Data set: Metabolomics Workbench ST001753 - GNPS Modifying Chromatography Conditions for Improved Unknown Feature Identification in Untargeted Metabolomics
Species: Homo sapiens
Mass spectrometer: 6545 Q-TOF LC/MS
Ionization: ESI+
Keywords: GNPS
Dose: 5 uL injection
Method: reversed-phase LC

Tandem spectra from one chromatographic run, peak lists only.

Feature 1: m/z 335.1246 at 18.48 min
(335.1296,100%);
(246.8075,29%);
(244.7919,22%);
(288.9069,21%);
(90.9737,20%);
(275.0636,19%);
(205.8514,16%);
(226.8878,15%);
(43.0542,15%);
(243.7929,14%);
(179.0379,13%);
(229.8799,10%);
(263.1756,10%);
(303.8688,8%);
(186.0194,7%);
(169.8758,3%);
(271.9535,2%);
(317.1800,2%);
(161.1278,1%)

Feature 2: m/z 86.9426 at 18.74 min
(70.9418,100%);
(69.9345,75%);
(56.9416,44%);
(40.9712,37%);
(42.9653,24%);
(53.9400,20%);
(43.0191,18%);
(55.0555,15%);
(57.9361,10%);
(44.0125,10%);
(71.9299,7%);
(58.9347,7%);
(55.9322,3%);
(70.9781,2%)

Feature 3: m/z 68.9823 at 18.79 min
(42.0342,100%);
(52.9400,65%)

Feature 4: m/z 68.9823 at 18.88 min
(42.0345,100%);
(53.0389,12%);
(52.9401,7%)

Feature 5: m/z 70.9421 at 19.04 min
(70.9419,100%);
(53.9396,65%);
(55.9352,18%);
(42.9835,7%);
(54.2212,2%)

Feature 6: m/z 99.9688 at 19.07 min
(71.9296,100%);
(72.9375,53%);
(55.9349,28%);
(44.0499,4%);
(70.9427,2%);
(55.0546,2%);
(69.0337,2%);
(54.0334,1%)

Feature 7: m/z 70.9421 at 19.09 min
(70.9419,100%);
(53.9397,71%);
(55.9349,15%);
(40.9697,2%);
(54.4565,1%)

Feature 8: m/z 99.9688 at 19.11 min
(71.9295,100%);
(72.9374,76%);
(55.9348,24%);
(56.9426,2%);
(58.0278,2%);
(44.0499,2%);
(55.0542,1%);
(71.9782,1%)

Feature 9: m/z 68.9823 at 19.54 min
(42.0341,100%);
(62.4834,35%);
(41.0381,27%);
(65.9652,24%);
(62.5071,3%);
(42.0623,1%)

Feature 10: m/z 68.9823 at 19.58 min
(42.0341,100%);
(41.0385,42%);
(55.9343,13%);
(68.9789,7%)

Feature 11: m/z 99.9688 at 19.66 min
(71.9296,100%);
(72.9376,53%);
(55.9349,25%);
(44.0504,6%);
(58.0295,3%);
(72.0813,3%);
(55.0539,2%)

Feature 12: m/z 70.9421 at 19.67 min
(70.9417,100%);
(53.9389,94%);
(55.9330,15%);
(54.0533,2%)

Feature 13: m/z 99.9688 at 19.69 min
(71.9293,100%);
(72.9370,67%);
(55.9347,23%);
(44.0500,4%);
(58.0289,3%);
(57.9317,2%);
(72.0818,1%);
(55.0541,1%)

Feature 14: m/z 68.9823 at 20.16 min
(42.0343,100%);
(40.0182,51%);
(40.9872,37%);
(55.9348,28%)

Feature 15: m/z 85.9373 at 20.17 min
(44.9914,100%);
(56.9419,88%);
(40.9705,48%);
(53.9387,48%);
(57.9339,44%);
(43.9515,38%);
(57.9428,34%);
(57.0532,31%);
(55.9343,28%);
(58.0653,19%);
(67.9407,13%);
(55.9578,2%);
(56.9800,1%)

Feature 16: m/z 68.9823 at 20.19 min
(65.9666,100%);
(42.0342,74%);
(41.0391,72%);
(49.9874,43%);
(41.0720,2%)

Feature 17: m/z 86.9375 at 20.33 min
(69.9334,100%);
(55.9353,47%);
(56.9419,46%);
(70.9407,35%);
(40.9702,27%);
(57.9336,17%);
(58.9409,15%);
(68.9820,13%);
(86.9356,12%);
(43.0537,12%);
(44.9915,10%);
(44.0080,6%);
(70.0863,6%);
(45.0351,4%);
(69.9665,2%);
(55.9647,2%)

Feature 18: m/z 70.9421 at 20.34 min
(53.9379,100%);
(70.9414,97%);
(55.9340,41%);
(54.4214,4%);
(53.9747,1%)

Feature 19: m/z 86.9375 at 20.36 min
(69.9342,100%);
(70.9412,74%);
(86.9366,20%);
(55.9344,16%);
(53.9384,12%);
(69.0715,10%);
(56.9431,7%)

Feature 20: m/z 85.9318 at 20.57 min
(55.9348,100%);
(56.9414,78%);
(44.9917,49%);
(44.0137,46%);
(56.0517,42%);
(40.9700,36%);
(57.9429,35%);
(57.9346,34%);
(53.9373,21%);
(41.0381,17%);
(68.0245,15%);
(57.0736,4%);
(42.0332,2%);
(44.0383,2%);
(68.0464,1%)

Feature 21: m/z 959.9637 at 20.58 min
(959.9586,100%);
(592.2425,14%);
(958.3766,13%);
(716.7900,4%)

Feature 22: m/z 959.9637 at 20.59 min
(959.9547,100%);
(857.3651,23%);
(954.3438,7%);
(723.1236,4%)

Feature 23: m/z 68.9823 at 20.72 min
(65.9657,100%)

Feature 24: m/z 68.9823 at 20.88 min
(54.4978,100%);
(52.9402,48%);
(54.6405,27%)

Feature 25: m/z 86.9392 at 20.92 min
(69.9336,100%);
(56.9420,69%);
(53.9396,46%);
(42.9656,29%);
(70.9414,20%);
(44.9924,16%);
(40.9690,11%);
(58.9398,10%);
(41.0380,8%);
(55.9341,3%);
(56.9819,1%)

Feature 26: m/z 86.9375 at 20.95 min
(69.9341,100%);
(70.9418,40%);
(56.9421,16%);
(55.9356,15%);
(42.0414,10%);
(53.9387,9%);
(42.9661,8%);
(58.0636,4%);
(75.9490,4%);
(58.9385,4%)

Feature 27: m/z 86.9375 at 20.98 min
(69.9339,100%);
(70.9420,74%);
(55.9349,31%);
(56.9433,28%);
(44.0505,27%);
(57.9325,17%);
(43.0178,12%);
(59.9302,11%);
(44.9919,10%);
(40.9706,7%);
(53.9391,7%);
(58.0660,4%);
(70.9679,2%)
